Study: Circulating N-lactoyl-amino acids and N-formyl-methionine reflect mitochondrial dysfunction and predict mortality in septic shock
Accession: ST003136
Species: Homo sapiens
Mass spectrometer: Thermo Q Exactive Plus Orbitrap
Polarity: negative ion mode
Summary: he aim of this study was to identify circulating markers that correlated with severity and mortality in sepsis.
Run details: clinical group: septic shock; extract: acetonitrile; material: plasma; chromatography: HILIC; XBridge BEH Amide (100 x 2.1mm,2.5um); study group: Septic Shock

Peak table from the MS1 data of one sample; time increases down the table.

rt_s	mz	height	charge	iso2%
272	337.125	1.5e5	-	-
272	138.017	1.4e5	-	-
272	100.077	1.1e5	-	-
272	198.038	1.1e5	-	-
272	117.929	7.3e4	-	-
272	207.999	7.0e4	-	-
272	176.056	6.4e4	-	-
272	233.021	5.7e4	-	-
272	199.007	3.1e4	-	-
272	236.971	2.7e4	-	-
273	142.051	6.0e5	1	-
273	150.039	2.6e5	-	-
273	230.047	2.3e5	-	-
273	188.036	1.6e5	-	-
273	206.002	1.6e5	-	-
273	279.089	1.3e5	-	-
273	120.996	1.1e5	-	-
273	319.077	9.4e4	-	-
273	173.026	7.9e4	-	-
273	270.039	5.7e4	-	-
273	278.093	4.9e4	-	-
273	296.099	4.9e4	-	-
273	232.026	3.8e4	-	-
275	258.075	8.6e5	1	28
275	102.020	6.5e5	1	-
275	763.914	5.1e5	1	61
275	365.120	3.2e5	1	-
275	82.030	3.1e5	-	-
275	340.125	1.5e5	-	-
275	790.933	1.2e5	-	-
275	367.136	1.1e5	-	-
275	145.014	8.5e4	-	-
275	285.094	8.2e4	-	-
275	201.989	7.0e4	-	-
275	76.012	6.7e4	-	-
275	767.909	5.9e4	-	-
275	226.033	5.9e4	-	-
275	223.009	4.8e4	-	-
275	322.009	4.5e4	-	-
275	132.030	4.0e4	-	-
